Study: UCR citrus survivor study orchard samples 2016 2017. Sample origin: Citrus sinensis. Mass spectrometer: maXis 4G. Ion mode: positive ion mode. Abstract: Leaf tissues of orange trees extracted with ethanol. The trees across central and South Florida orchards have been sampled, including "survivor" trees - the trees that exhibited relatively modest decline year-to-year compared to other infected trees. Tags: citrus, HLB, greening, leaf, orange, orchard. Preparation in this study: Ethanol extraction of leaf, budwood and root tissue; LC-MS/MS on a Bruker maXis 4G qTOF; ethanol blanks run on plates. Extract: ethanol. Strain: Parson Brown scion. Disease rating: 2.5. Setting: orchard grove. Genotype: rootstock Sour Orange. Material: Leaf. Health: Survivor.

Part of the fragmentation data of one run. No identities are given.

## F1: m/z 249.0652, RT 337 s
s 50-100%: m/z 173.0149,180.0549,227.0398,229.0204,235.0554,236.0497,238.0066,238.0448
m 10-50%: m/z 168.9588,178.1102,188.0224,191.0697,191.9381,196.0179,212.0392,214.2551,229.0377,231.0779,233.2126,234.0495,243.0408

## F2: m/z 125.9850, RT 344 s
s 50-100%: m/z 84.9591

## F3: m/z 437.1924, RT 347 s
s 50-100%: m/z 437.1941
m 10-50%: m/z 182.9259,341.3955,360.8925,368.8750,371.8632,411.0731,415.8716,421.1898,429.4031
w 0-10%: m/z 153.0167,245.1618,248.9242,252.9061,288.8589,290.9347,309.8773,310.8963,327.8686,342.8212,365.8662,369.6851,373.2296,390.3607,408.9622,409.8573,418.4556,431.8591

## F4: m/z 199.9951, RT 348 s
s 50-100%: m/z 176.9784,199.9964
m 10-50%: m/z 106.9942,124.9733,137.1388,140.9632,141.1262,145.0775,157.9982,158.9694,174.9830,175.9822,176.0137,176.9299,177.1509,183.1565,194.0559,194.9877
w 0-10%: m/z 116.0514,157.9573,159.1421,160.9627,180.9489,187.1649,195.9980

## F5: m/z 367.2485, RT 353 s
s 50-100%: m/z 275.2000,349.2372
m 10-50%: m/z 107.0465,131.0903,148.1176,181.0848,188.1564,199.1570,201.1346,202.0242,203.1396,241.9908,257.1991,265.2172,275.8599,288.9173,301.9323,314.9039,329.9945,330.8925,337.3358,343.1030,345.8949,350.1799,352.2257,365.1232,365.3942,367.2483

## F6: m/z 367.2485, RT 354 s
s 50-100%: m/z 275.1972,349.2333,367.2484
m 10-50%: m/z 99.0433,109.1055,121.0637,131.0896,153.0175,189.0477,191.1192,191.1447,198.1292,202.9507,215.1611,222.9418,233.1497,240.1733,257.1858,271.0095,276.2059,295.8946,302.9147,309.9518,310.8905,329.8977,330.9041,353.3505,365.1213

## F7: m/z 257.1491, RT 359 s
s 50-100%: m/z 257.1509
m 10-50%: m/z 157.0052,169.0322,201.0577,205.0283,220.0432,230.0825,234.0419,234.9444,244.0645,245.0003,251.0490,252.9502,253.0658,254.9590
w 0-10%: m/z 114.9673,133.0563,150.0575,165.1348,205.0499,214.9644,216.9333,218.9256,222.9283,229.0516,230.0535,244.0295,245.0718

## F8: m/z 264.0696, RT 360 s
s 50-100%: m/z 217.0241,226.0320,234.0457,235.0321,241.0531,244.0269,253.0574,262.0695
m 10-50%: m/z 131.0061,152.9513,157.1005,158.9937,177.0124,193.0158,194.0251,224.9631,232.9336,239.9384,239.9846,240.9588,245.0488,248.9840,249.0543,255.9488,258.0376,261.0659

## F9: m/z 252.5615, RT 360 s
s 50-100%: m/z 226.0287
m 10-50%: m/z 85.0992,119.0837,162.0641,194.0221,206.0334,212.0302,232.9272,235.0309,239.9311,241.0570,243.0472,243.8744,244.0275,246.2880,249.2966
w 0-10%: m/z 91.0517,115.9572,125.9867,148.0845,165.0899,179.1285,190.0430,192.0242,229.0724,231.0323,235.9416,250.0552

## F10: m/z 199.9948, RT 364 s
s 50-100%: m/z 176.9783,199.9962
m 10-50%: m/z 106.9889,118.0365,125.0031,176.0112,185.9596,190.0298,194.9798
w 0-10%: m/z 76.9156,117.9600,134.9416,149.0090,150.9718,153.9539,158.0113,166.9948,175.9400,181.9823,192.9608,192.9809,197.0283

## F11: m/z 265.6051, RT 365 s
s 50-100%: m/z 169.0507,245.0930,254.0968
m 10-50%: m/z 100.9933,124.9883,135.0799,158.9993,178.0551,207.0745,227.0795,236.0855,238.0457,251.0558,253.0734
w 0-10%: m/z 83.0454,110.9659,119.0859,136.0800,155.0355,159.0304,170.9655,182.9109,198.0730,219.0201,223.0634,239.9353,240.1195,247.1263

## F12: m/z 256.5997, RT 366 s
s 50-100%: m/z 135.0774,245.0953
m 10-50%: m/z 105.0180,107.0816,132.0896,133.0609,142.9996,150.0461,177.0238,179.0618,189.0039,200.0647,202.0289,205.0465,209.0392,221.0320,221.9560,224.9202,229.0520,234.9447,235.0710,236.0862,241.0607,243.0925,244.0812,245.0450,254.0601,254.0891

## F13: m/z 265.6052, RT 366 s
s 50-100%: m/z 254.0990
m 10-50%: m/z 135.0776,140.9797,156.0406,169.0517,177.0907,236.0885,245.0895,254.7393
w 0-10%: m/z 100.9909,105.0736,142.0358,158.9953,169.2142,178.0547,178.9972,186.0602,188.0212,192.0436,195.0160,198.9589,218.0627,227.0796,230.9288,231.9368,232.9304,235.0705,243.0884

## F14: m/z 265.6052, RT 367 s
s 50-100%: m/z 245.0986,254.0970
m 10-50%: m/z 135.0760,136.0881,141.0836,148.9023,149.0539,156.0387,158.9945,160.0497,169.0518,172.0662,178.0575,190.0707,197.0409,198.9961,228.9769,233.0767,236.0650,236.0913,242.9977,257.9499
w 0-10%: m/z 168.9790,198.9556,219.1697,226.0125,256.9534,263.9447

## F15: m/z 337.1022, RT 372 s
s 50-100%: m/z 337.1053
m 10-50%: m/z 102.9664,224.9192,257.8827,260.9248,312.9293,314.8758,317.9308,335.2158
w 0-10%: m/z 179.0381,194.9084,235.9624,243.0952,247.1208,248.9178,258.8936,259.9032,267.9085,277.2178,279.1082,281.9110,290.8958,294.9180,297.9306,305.3778,308.0881,312.9023,335.0758

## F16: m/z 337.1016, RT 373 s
s 50-100%: m/z 337.1055
m 10-50%: m/z 129.0909,159.9998,262.1948,264.8868,266.9464,307.8989,309.9113,322.2156,335.2121
w 0-10%: m/z 189.0408,232.9056,258.8734,308.8863,317.9227,334.2400

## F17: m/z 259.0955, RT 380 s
s 50-100%: m/z 259.0972
m 10-50%: m/z 164.0518,213.0508,213.0967,217.0516,217.0732,227.0677,229.0457,234.9460,235.9438,236.0346,236.9397,237.0688,243.9507,244.0676,252.9464,253.2672,254.9438
w 0-10%: m/z 120.0281,188.0470,205.0459,212.9117,229.0799,237.9362,238.9527,239.9390,249.0495,250.0375

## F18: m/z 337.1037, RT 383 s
s 50-100%: m/z 337.1003
m 10-50%: m/z 165.0275,276.8951,277.1885,294.9181,303.0540,335.2192
w 0-10%: m/z 124.0128,206.8680,221.0046,236.1039,283.9161,290.8838,300.8908,308.9005,315.3867,318.9217,319.0233,320.8296,320.9150,327.0996,330.9318,333.2226,335.1381

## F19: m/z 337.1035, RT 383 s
s 50-100%: m/z 337.1044
m 10-50%: m/z 253.9331,273.1167,274.2407,294.9168,296.3334,298.8976,299.8821,303.0029,305.1505,308.9002,310.8992,312.3679,316.2340,335.2190
w 0-10%: m/z 129.0353,203.1854,203.9666,229.0738,243.0665,276.8997,312.9259,313.1169,314.9294,317.3012,330.3837,330.9351,335.2582

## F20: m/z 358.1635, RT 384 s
s 50-100%: m/z 358.1655
m 10-50%: m/z 156.0361
w 0-10%: m/z 91.0514,145.1064,148.9992,170.9967,177.0066,191.0062,203.0224,219.0490,228.0580,232.0140,242.0396,253.1011,260.9143,262.9160,269.9219,277.1363,279.0422,285.0635,297.8937,300.0910,311.0627,314.8717,317.1776,321.3238,335.1926,353.1624

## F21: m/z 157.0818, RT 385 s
s 50-100%: m/z 157.0826
m 10-50%: m/z 106.9917,151.9889
w 0-10%: m/z 74.9306,116.9774,128.9424,133.9762,142.9820,144.0008,145.0166,153.9551

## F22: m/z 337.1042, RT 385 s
s 50-100%: m/z 337.1045
m 10-50%: m/z 219.0650,261.9839,270.9121,273.8880,295.1910,299.9001,312.8771,312.9311,319.0829,328.9098,330.8967,332.9222
w 0-10%: m/z 170.0578,193.1342,196.9021,215.0079,249.8988,295.0481,302.8990,308.9033,328.3708

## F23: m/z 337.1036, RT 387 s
s 50-100%: m/z 337.1060
m 10-50%: m/z 231.1127,244.1449,262.9805,275.8989,306.9075,308.9119,312.8993
w 0-10%: m/z 229.0809,245.0706,267.8728,278.8895,288.8625,290.8973,291.8810,294.8923,297.1492,310.0098,313.9251,331.8920,335.1428

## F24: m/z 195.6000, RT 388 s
s 50-100%: m/z 174.9746,193.0982
m 10-50%: m/z 89.0562,116.9715,137.0927,143.0185,145.0706,161.0346,170.0425,175.0891,184.0880,186.0894,192.9418,192.9877
w 0-10%: m/z 171.0355

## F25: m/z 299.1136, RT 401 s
s 50-100%: m/z 299.1126
m 10-50%: m/z 141.0164,164.0491,167.0021,169.0647,170.0829,185.0026,185.0185,191.0569,194.9024,194.9451,203.0253,216.0995,220.9491,230.9236,231.0988,239.9309,246.0715,248.9459,261.0663,266.9063,271.1281,276.9268,277.9402
w 0-10%: m/z 169.0871,202.9347,214.8934,242.9403

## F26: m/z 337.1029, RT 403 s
s 50-100%: m/z 219.0632,337.1039
m 10-50%: m/z 81.0237,195.0588,214.9561,215.0608,242.9119,277.2089,282.9111,294.9069,312.9280,313.9435,319.6640,330.9200
w 0-10%: m/z 159.0057,218.1965,234.9484,252.0764,269.0046,276.9028,290.0747,306.9752,328.8959,329.9886,335.2089

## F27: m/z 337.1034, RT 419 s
s 50-100%: m/z 337.1049
m 10-50%: m/z 147.0410,220.9355,246.9208,272.8864,292.0273,295.0733,297.8951,308.9071,309.9104,311.9041,317.9062,326.0677,335.1494
w 0-10%: m/z 140.0589,195.0597,232.1785,236.1717,292.8994,300.9534,310.1842,315.7786

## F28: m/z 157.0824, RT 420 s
s 50-100%: m/z 157.0840
m 10-50%: m/z 125.0010,133.9774
w 0-10%: m/z 114.9707,116.9732,124.0454,137.0112,137.9722,142.0511,143.9837

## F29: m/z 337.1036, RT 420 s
s 50-100%: m/z 337.1021
m 10-50%: m/z 89.0595,149.1030,186.9946,223.8981,260.9185,261.0820,266.8758,278.1509,308.8957,320.2486,334.9154
w 0-10%: m/z 132.0778,145.0280,147.1161,254.8788,259.8973,284.1156,290.8959,294.9296,296.0733,296.9179,311.0546,332.9227,335.2170

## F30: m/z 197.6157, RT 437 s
s 50-100%: m/z 174.9706
m 10-50%: m/z 110.0070,129.0073,158.0021,173.1295,175.9609,176.9816,192.9344,192.9830,193.9889
w 0-10%: m/z 149.0093,153.1251,156.1183,156.9641,158.9532,181.9826,193.0633
